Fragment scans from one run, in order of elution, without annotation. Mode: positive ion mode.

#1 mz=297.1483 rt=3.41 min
98.0680:76 127.0723:66 130.9923:86 145.1056:70 177.0922:67 199.0774:86 211.0871:91 217.9426:68 223.0716:68 261.1329:98 267.0968:76 279.1302:76 280.1357:87 297.1516:100

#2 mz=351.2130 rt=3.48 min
96.0507:21 172.1040:26 179.1297:26 192.0761:24 235.1028:31 245.1152:26 263.2153:28 288.2403:26 293.1753:28 323.0861:24 332.9836:25 333.2013:23 348.2341:33 351.2136:100

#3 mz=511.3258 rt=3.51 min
88.9642:68 89.0615:54 102.0682:55 147.1161:51 155.0943:58 177.1113:100 199.0707:55 199.1240:84 213.1242:54 221.1404:58 401.0590:55 495.3046:48 495.8268:58 509.2774:64

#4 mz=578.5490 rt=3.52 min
98.9856:100 159.1081:81 173.0573:72 183.0919:70 238.1657:71 251.1716:70 266.1425:69 310.1756:73 365.1889:69 366.1963:72 381.0432:92 459.6644:99 469.2525:71 563.7828:88

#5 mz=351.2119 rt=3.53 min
89.0598:22 95.0849:22 123.0551:22 129.0904:20 183.1000:21 191.1269:29 235.0931:41 255.1825:25 261.1362:20 263.1252:24 278.1153:24 291.1809:24 327.1547:22 351.2141:100

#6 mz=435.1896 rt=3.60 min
99.0786:28 107.0490:26 120.0787:26 121.0388:44 177.0897:29 179.1086:32 203.1501:26 209.1611:31 243.1493:30 401.2463:29 417.1728:26 418.1291:27 433.1806:28 435.1902:100

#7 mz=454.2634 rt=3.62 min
95.0811:33 101.0573:57 111.0450:36 155.0743:70 173.0817:37 184.0840:42 225.1146:36 261.1358:33 302.0924:34 323.0971:35 437.2344:43 438.2846:34 451.2769:65 454.2623:100

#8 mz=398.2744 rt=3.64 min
103.0733:40 170.0888:30 189.0575:38 220.1197:34 225.1055:47 245.1807:38 253.1636:30 281.1397:37 303.0674:32 315.1141:35 356.1020:33 366.2495:39 379.2214:36 398.2760:100

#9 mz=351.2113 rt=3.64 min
109.0616:27 143.0836:26 167.1075:27 174.8980:26 181.0479:29 191.1104:28 221.0468:24 224.0956:28 239.1299:26 253.0370:24 264.0903:31 315.1953:28 332.1790:27 351.2135:100

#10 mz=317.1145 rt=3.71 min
85.0719:54 98.0307:52 99.0806:52 107.0514:100 111.0806:58 115.0438:50 125.0990:50 151.0654:51 151.1093:60 185.0365:55 243.1927:54 251.0961:57 273.1904:62 299.1535:65

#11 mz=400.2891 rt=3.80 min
101.0613:54 177.0605:57 181.0522:54 194.1122:54 235.8764:54 239.1638:50 279.0637:50 345.0956:68 365.2535:57 382.2471:57 383.1454:52 398.2638:100 398.3038:53 400.2881:54

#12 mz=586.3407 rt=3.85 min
96.0390:32 131.0674:33 137.0585:31 141.0954:40 155.0766:35 203.0875:36 209.1494:29 218.1068:29 287.1445:31 301.1737:32 303.1607:31 421.7747:37 556.2226:38 586.3403:100

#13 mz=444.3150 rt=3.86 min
103.0733:54 109.0699:36 112.0464:38 119.0895:48 173.1122:33 194.1619:33 269.1474:45 301.0945:31 325.2265:36 391.2070:30 411.2362:44 427.2427:34 427.2921:40 444.3191:100

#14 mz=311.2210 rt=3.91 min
99.0449:54 137.0934:51 165.1269:69 168.1087:49 177.1239:46 184.1020:47 189.1340:80 209.0920:47 211.1710:100 229.0869:51 231.1707:69 239.0838:48 269.1214:51 293.2044:84

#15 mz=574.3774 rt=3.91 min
89.0579:36 99.0865:33 103.0736:33 106.0455:39 137.0585:37 170.1329:34 177.1107:31 221.1354:45 289.1186:40 297.0755:31 325.1513:31 326.1378:33 486.2324:38 574.3834:100

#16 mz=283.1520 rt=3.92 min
95.0849:34 105.0712:36 109.0637:34 123.0816:47 124.0207:34 125.0945:29 135.1198:31 177.1636:37 181.1228:30 204.9987:37 249.1844:30 265.1703:32 267.1519:32 283.1541:100

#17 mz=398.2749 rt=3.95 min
87.0822:12 103.0754:54 117.0912:12 125.0980:12 157.0809:12 167.0741:13 175.0952:12 192.1808:15 217.1583:14 261.2163:16 284.1006:13 376.9021:12 383.8849:12 398.2727:100

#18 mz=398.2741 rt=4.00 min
103.0742:100 147.1041:42 168.1834:40 197.0535:42 240.0592:38 254.1893:46 329.1351:48 343.1152:43 347.1926:55 363.2297:40 379.2600:53 381.9438:46 395.1291:38 398.2747:70

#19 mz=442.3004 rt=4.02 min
103.0748:35 120.8313:13 121.1046:14 130.0860:14 135.0480:14 140.0677:14 147.0991:41 169.1851:17 199.1238:14 208.0783:14 261.1520:15 273.0916:14 323.1467:17 442.3014:100

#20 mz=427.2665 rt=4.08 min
103.0756:16 137.0678:19 147.1185:18 177.0604:18 181.1281:16 201.1431:20 204.8620:17 220.9757:19 283.1230:15 283.1632:16 383.2970:15 393.2416:15 425.2488:20 427.2687:100

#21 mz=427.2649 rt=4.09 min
121.0981:44 135.1198:67 140.0725:50 177.1133:45 217.0395:55 226.1207:44 254.1545:49 311.2302:51 342.1732:52 378.2851:45 393.2319:71 393.2603:46 424.2770:46 427.2617:100

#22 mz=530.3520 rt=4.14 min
82.9202:23 103.0743:20 117.0933:27 124.0782:24 129.0631:22 133.0858:20 147.0798:22 147.1008:37 175.1004:21 193.1189:20 199.1182:19 369.1921:20 409.1328:20 530.3536:100

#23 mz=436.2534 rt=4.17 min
89.0579:40 93.0699:43 167.0714:40 168.0699:41 213.1080:53 227.1272:94 231.1214:52 245.1365:100 326.1340:41 378.2385:41 384.2120:42 401.2141:49 402.2224:52 436.2473:66

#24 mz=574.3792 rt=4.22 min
87.0433:32 122.0846:32 123.0772:28 125.0834:26 131.0720:28 201.1037:33 244.8136:31 278.1877:30 321.1703:31 400.6968:39 501.2730:26 521.3475:31 572.3317:30 574.3735:100

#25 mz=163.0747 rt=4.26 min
105.0338:63 125.9028:17 125.9854:20 127.0945:21 131.0582:27 144.9969:5 147.0629:20 163.0776:100

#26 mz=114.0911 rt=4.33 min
97.1351:9 114.0903:100

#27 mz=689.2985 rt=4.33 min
102.0629:30 137.0643:23 190.1688:28 193.0968:25 199.1294:31 285.0764:27 339.1716:24 361.1277:33 361.1992:25 363.1097:23 365.1620:28 421.2491:28 444.2892:24 689.2935:100

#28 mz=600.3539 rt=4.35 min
89.0608:46 101.0592:40 102.0677:80 124.0790:58 133.0859:49 146.0915:100 169.0861:41 199.1238:43 226.8027:43 238.1654:39 254.1353:47 441.1604:43 511.0133:45 577.3580:39

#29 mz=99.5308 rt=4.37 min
88.0220:100 88.1764:12 88.4361:5 89.4354:38 97.0332:49

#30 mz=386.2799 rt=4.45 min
89.0597:11 114.0938:16 127.1506:10 145.0736:9 182.0901:14 192.0760:11 250.1498:10 340.2754:13 341.2762:10 369.2777:12 371.2346:11 376.1882:10 384.3093:10 386.2785:100

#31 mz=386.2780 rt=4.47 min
118.1065:11 125.0589:10 125.1011:12 173.0990:18 175.1451:11 177.1275:12 182.0897:16 205.1523:12 239.1175:11 267.1616:10 305.0813:11 357.1399:15 367.2467:10 386.2791:100

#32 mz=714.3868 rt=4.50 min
89.0635:43 133.0907:46 155.0683:51 177.1116:46 181.1201:45 199.1239:44 217.1068:71 225.1084:45 227.0633:44 295.6894:100 318.1951:56 441.2703:43 649.6953:44 714.3869:51

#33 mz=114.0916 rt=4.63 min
90.1758:5 114.0906:100

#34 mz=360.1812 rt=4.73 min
91.0558:30 105.0316:34 148.0944:62 149.1292:35 159.1127:35 163.0725:100 183.1539:35 193.1247:35 205.1184:35 227.1295:33 232.0997:31 284.0942:32 323.2064:35 357.7172:34

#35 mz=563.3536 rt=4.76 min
88.9567:52 89.0621:46 102.0667:72 133.0853:76 155.0991:54 179.0767:44 182.1196:45 221.1404:62 275.1688:45 300.1951:54 342.8210:46 467.7510:46 561.3387:90 563.3541:100

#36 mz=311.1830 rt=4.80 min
91.0557:47 94.0371:49 126.0970:49 135.1174:50 146.1003:47 163.1403:60 185.0309:50 189.1422:50 213.1514:46 220.8605:46 292.2332:52 309.1154:44 309.2307:51 311.1810:100

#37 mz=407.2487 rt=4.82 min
93.0719:49 123.0375:47 139.0516:54 195.1187:41 217.1156:49 221.1117:45 331.2447:40 349.1437:46 368.8983:40 385.1128:43 396.1967:56 405.1458:46 405.2593:93 407.2446:100

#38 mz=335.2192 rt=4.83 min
85.0976:79 91.0614:89 114.0862:73 133.0664:86 135.1151:69 168.0957:68 169.1231:70 191.1405:65 220.9255:65 228.1100:100 245.2273:68 279.2363:93 280.2404:82 320.2908:65

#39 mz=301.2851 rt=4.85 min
94.0660:52 99.0805:49 131.9702:55 164.0811:56 165.1243:50 190.1743:37 223.9110:59 231.1676:53 240.2316:72 254.2431:40 265.1249:37 283.0795:41 285.2376:48 301.2886:100

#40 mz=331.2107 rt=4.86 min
93.0680:52 105.0317:55 109.1011:52 113.0778:52 125.0901:90 143.1051:67 149.0583:100 150.0627:52 171.1057:67 189.1117:83 218.9885:58 281.1230:58 295.1906:87 297.2008:61

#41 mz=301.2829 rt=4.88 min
99.0805:56 157.0934:42 163.1455:49 168.1086:57 183.0784:47 183.1026:41 197.0646:58 208.0240:46 221.1857:57 224.2622:46 229.1862:51 240.2327:100 281.9302:55 285.2051:47

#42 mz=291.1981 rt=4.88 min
83.0887:23 97.1038:20 129.0565:23 137.1330:17 170.1485:18 183.0811:29 199.1099:21 222.0676:18 229.1982:23 232.1450:18 264.1645:19 273.1897:100 274.1884:65 275.1258:22

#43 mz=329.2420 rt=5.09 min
105.0305:27 110.1063:28 129.0659:91 130.0486:100 131.0560:25 137.1377:28 147.0769:52 149.0551:25 149.0951:25 155.1287:29 183.1770:27 293.2161:37 311.2270:63 329.2379:78

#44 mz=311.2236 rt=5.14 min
79.0562:62 94.0738:39 99.1142:42 109.1011:100 125.0568:43 143.1146:41 170.9949:39 175.1111:44 267.1033:40 275.1975:69 277.1840:69 292.1723:44 293.2056:52 309.2031:42

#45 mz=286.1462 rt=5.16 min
93.0681:33 107.0819:26 145.0642:38 147.1186:25 171.0496:29 173.9057:26 201.0578:100 202.0522:35 208.1818:31 209.1553:37 230.2409:28 251.2001:32 268.2662:52 269.2063:29

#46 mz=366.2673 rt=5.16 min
97.0705:46 101.0586:36 125.0946:40 133.0871:36 156.0810:31 312.2589:48 347.1039:34 348.2506:54 348.3272:41 349.1972:55 349.2535:28 350.8882:39 358.7632:42 366.2722:100

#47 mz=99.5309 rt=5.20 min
87.6881:5 97.0304:53 99.5303:100

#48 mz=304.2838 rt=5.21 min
97.1019:67 113.0599:100 114.0672:46 126.9513:46 152.1154:42 170.1926:49 217.1451:39 241.1231:46 249.2253:40 285.2647:43 287.1077:39 287.2007:39 302.2168:46 304.2881:50

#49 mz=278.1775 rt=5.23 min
84.9564:35 105.0692:57 149.0223:46 152.0687:32 155.0841:30 161.0826:40 162.0858:33 191.0884:100 205.1012:33 233.1298:30 244.1297:36 260.1640:82 262.1715:31 278.1776:66

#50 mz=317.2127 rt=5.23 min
116.1059:43 139.1447:43 151.0922:37 199.1323:36 263.2348:42 271.8645:36 272.1136:48 281.1331:37 281.2083:42 283.2436:50 299.2053:100 299.2677:46 301.0531:38 315.2094:50

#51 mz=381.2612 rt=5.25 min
123.8989:22 151.1117:24 168.0983:28 174.1023:33 175.1057:27 211.1147:32 219.0797:28 228.1490:28 233.0788:22 250.9353:27 253.0844:23 344.1987:22 363.2122:67 381.2650:100

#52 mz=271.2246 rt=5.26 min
81.0679:55 95.0868:32 137.1307:50 141.1238:45 165.0860:29 167.0972:47 174.9847:5 235.2132:100 253.1350:48 253.1825:48 253.2046:30 255.2077:39 256.1646:28

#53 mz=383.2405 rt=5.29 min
193.1220:17 229.1442:21 263.0383:15 265.1576:16 298.1080:18 315.1743:16 339.2234:16 340.8216:15 365.2233:16 365.2575:16 366.9692:17 381.2228:28 381.2617:44 383.2428:100

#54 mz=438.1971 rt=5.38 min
99.0034:24 121.0652:31 141.1214:22 183.1752:27 201.1104:27 210.2145:21 304.2902:28 359.1733:24 361.3505:30 414.2475:24 423.2008:25 436.2957:35 436.3885:25 438.1964:100

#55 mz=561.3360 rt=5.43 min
83.0488:51 87.0414:48 100.0744:48 102.0667:61 133.0878:100 149.0950:47 164.1092:59 189.1067:48 190.8850:46 216.9458:48 287.0738:45 358.1719:67 407.3055:47 561.3414:48

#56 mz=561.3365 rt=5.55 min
80.0544:53 102.0661:100 124.0782:53 133.0881:49 146.0920:61 219.1120:61 302.1784:68 328.1727:46 329.1747:46 382.2234:46 405.2577:46 505.3159:53 546.3227:46 561.3369:79

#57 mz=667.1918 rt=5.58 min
105.0712:14 141.0931:14 163.1479:14 168.1163:18 177.1080:15 190.1250:17 199.1267:14 234.1148:15 237.1419:14 353.0793:100 353.2117:24 354.0804:43 355.0811:21 383.2347:16

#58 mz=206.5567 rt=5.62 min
95.0849:62 105.0341:100 106.0332:60 188.1348:54 195.9472:18 204.0493:61

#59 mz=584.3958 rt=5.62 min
95.0849:15 102.0658:27 121.0631:15 124.0849:18 131.0674:14 183.1376:14 199.1240:17 213.0748:14 227.1833:19 284.1889:100 387.9152:20 473.6725:16 523.2147:17 567.3212:14

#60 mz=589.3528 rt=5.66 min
95.8640:56 120.9577:56 171.1121:62 177.1136:67 190.9541:100 205.1227:59 243.1712:52 289.1414:93 291.1474:80 293.2134:54 341.1376:52 415.2483:52 469.7700:64 587.3741:53

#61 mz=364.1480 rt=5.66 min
99.0431:70 105.0714:64 135.0923:60 155.0893:55 164.9995:68 187.1384:81 200.1438:79 217.1922:75 241.0771:65 259.1838:56 327.0580:100 344.1440:75 344.1956:54 354.0947:58

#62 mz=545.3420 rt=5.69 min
101.0653:80 181.1229:63 196.1059:75 213.1358:55 219.1358:63 284.1411:73 312.0937:71 419.2476:64 429.2529:60 459.2682:57 473.2877:56 474.3305:66 507.3939:57 543.3269:100

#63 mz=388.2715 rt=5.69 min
93.0662:40 111.0827:42 114.0587:47 159.0756:100 163.1202:44 171.1172:41 177.0209:38 244.0957:47 263.2059:40 295.2010:47 327.0972:40 368.8604:42 369.2716:46 370.2897:58

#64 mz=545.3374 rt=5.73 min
89.0579:86 182.1623:79 213.0835:83 221.1383:81 231.1586:77 248.1874:78 305.1871:100 306.8896:78 323.8584:93 347.2259:86 367.0450:84 385.2260:74 502.7650:83 537.9266:83

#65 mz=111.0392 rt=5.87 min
79.0173:93 88.0216:100 92.9472:89 96.0098:76 97.0137:86 97.0332:82 106.0168:80

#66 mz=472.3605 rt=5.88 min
124.0782:27 135.1267:18 144.1032:22 184.1046:17 187.1537:19 215.1837:21 236.1496:100 245.1744:18 326.1341:17 372.1585:20 453.3008:18 454.3689:17 470.3467:17 472.3660:65

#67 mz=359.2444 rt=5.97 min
104.0690:37 107.0819:33 115.0396:28 127.1082:28 163.0737:100 163.0974:31 177.1109:30 232.2088:27 269.2488:29 283.1234:26 297.2060:27 309.0739:28 313.1905:27 323.2688:32

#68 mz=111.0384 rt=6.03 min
87.0021:61 88.0222:100 89.0673:49 97.0313:62

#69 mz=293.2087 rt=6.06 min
91.0538:64 94.0429:71 109.1031:62 129.0474:100 155.9791:59 169.0792:64 175.8853:94 195.1465:67 199.1688:85 207.1704:83 226.9525:85 252.8631:74 276.2699:97 277.2169:83

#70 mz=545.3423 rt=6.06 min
89.0542:59 102.0649:66 242.9942:49 282.9793:49 283.1733:49 311.2021:51 315.1599:68 331.2014:50 343.2147:54 378.2503:52 467.3896:53 493.3994:51 543.3069:48 543.3950:100

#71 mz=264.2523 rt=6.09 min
89.0591:100 99.8717:41 107.0716:54 139.0228:55 147.1185:49 150.9627:44 175.1453:29 246.1810:35 247.2276:99 247.2614:45 248.2432:38 249.1782:28 250.0670:44 261.9817:23

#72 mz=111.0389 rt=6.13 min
87.0006:91 88.0253:100 90.9381:19 99.9233:12 100.9094:21 111.0386:93

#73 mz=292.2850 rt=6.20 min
90.0664:97 107.0675:85 138.8284:100 139.0744:81 149.0199:63 160.0625:90 161.0549:84 171.1379:100 219.2211:74 220.2142:58 254.0311:73 256.2347:84 263.1704:79 277.2138:63

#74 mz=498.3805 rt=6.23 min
83.0507:40 115.1119:34 133.0837:32 140.0656:27 189.1424:29 236.1459:57 237.1483:31 251.0898:31 277.2171:31 297.2060:32 309.2136:31 393.2467:30 427.2061:29 498.3752:100

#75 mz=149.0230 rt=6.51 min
105.0674:28 121.0352:32 149.0255:100

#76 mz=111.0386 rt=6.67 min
87.0007:97 88.0273:91 97.0275:83 99.0179:100 102.0349:94 108.0158:98

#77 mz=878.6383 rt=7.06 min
127.1454:29 133.0852:33 134.0865:25 141.1664:26 183.2129:24 249.1750:26 273.1673:23 337.1503:25 423.1232:22 569.7458:25 818.5435:22 861.6391:21 875.5303:30 878.6372:100

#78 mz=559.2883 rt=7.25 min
96.0567:6 169.1544:6 199.1494:6 216.1212:6 242.1987:6 321.2400:6 353.2757:6 439.3416:11 440.3307:9 526.3712:6 541.4940:10 542.5089:6 557.3517:7 559.2849:100

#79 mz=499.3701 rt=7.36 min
133.0841:44 177.1092:48 209.1554:31 210.1167:31 253.1353:32 265.1576:32 327.7556:30 393.2436:29 395.2164:31 408.2814:29 427.9996:32 441.2196:30 487.4039:35 497.3611:100

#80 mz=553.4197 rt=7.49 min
111.0470:21 125.0945:26 127.1126:23 159.1382:22 170.9981:22 215.1401:23 273.1049:23 299.1975:100 300.2092:42 300.2603:23 311.1927:23 331.2303:21 551.3015:23 551.3949:46

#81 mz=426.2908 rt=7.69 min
82.9438:19 111.1141:19 113.0588:17 123.1169:18 168.0288:21 183.1215:16 208.0785:15 284.8083:21 293.2777:17 407.2856:17 407.3520:17 410.2317:24 412.3725:18 426.2909:100

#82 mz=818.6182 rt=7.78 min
117.0907:11 125.1324:11 133.0869:17 141.1669:11 177.1161:23 178.1202:11 178.9622:11 247.1239:14 255.2714:11 270.1987:11 482.2823:12 497.2709:11 815.5378:13 818.6149:100

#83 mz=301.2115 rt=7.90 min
91.0634:8 93.0778:8 113.0589:10 132.0298:13 168.1527:9 169.1001:10 175.1481:9 177.1612:8 257.2511:8 258.2085:11 258.2643:10 261.9981:12 277.2603:9 301.2119:100

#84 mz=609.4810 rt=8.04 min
140.0679:19 167.1410:13 265.1575:13 269.2454:13 281.2665:12 283.2637:19 289.1694:13 295.1838:12 311.1837:14 327.2274:100 328.2302:16 357.1983:12 390.2759:12 607.4144:16

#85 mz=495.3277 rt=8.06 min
89.0617:11 111.0806:12 139.1120:12 146.1066:13 183.1001:19 193.1551:11 195.1162:12 232.1210:12 251.1938:24 321.2596:11 375.1139:11 376.9527:12 493.3594:20 495.3287:100

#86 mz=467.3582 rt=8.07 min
109.0679:54 127.1037:42 133.0848:46 215.1810:49 250.0986:47 284.9359:51 327.3023:59 363.2352:49 367.1977:51 407.3304:100 409.4873:41 449.3791:78 465.1620:50 467.3645:64

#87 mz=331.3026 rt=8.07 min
89.0580:41 91.0539:39 117.0720:30 131.0834:42 149.0557:100 171.1042:32 189.1069:44 235.1657:30 296.2335:36 309.2067:35 313.2714:29 313.2960:31 315.1249:44 331.3014:100

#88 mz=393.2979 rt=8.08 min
107.0860:15 116.0510:19 119.0831:13 121.1035:13 131.0721:14 172.1138:23 174.1077:13 175.1611:13 187.1519:12 204.0850:22 313.2538:14 375.2833:14 376.3084:14 393.2975:100

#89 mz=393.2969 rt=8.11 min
116.0514:18 149.1327:20 150.0605:21 172.1158:59 173.1161:20 213.0373:16 226.9618:14 251.1246:13 358.7068:13 375.2950:13 377.2423:17 388.1466:20 391.2864:20 393.2988:100

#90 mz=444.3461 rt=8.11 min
80.9481:25 86.0613:22 123.1148:21 140.0703:39 149.1365:32 196.1366:21 203.1841:22 351.2832:19 361.3132:20 380.2135:19 380.2406:24 442.3251:23 442.3813:22 444.3498:100

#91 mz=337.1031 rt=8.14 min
133.0986:30 139.1097:29 151.0948:34 165.1603:36 184.1804:34 195.1745:24 242.8519:34 248.2535:24 273.2563:32 274.2628:24 291.1845:30 291.2659:37 335.2879:22 337.1045:100

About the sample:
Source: Homo sapiens
Mass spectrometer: maXis
Clinical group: healthy
Treatment: personal products resumed
Method: C18 positive ESI, maXis Q-TOF
Material: skin swab, Face
Time: week 9
Data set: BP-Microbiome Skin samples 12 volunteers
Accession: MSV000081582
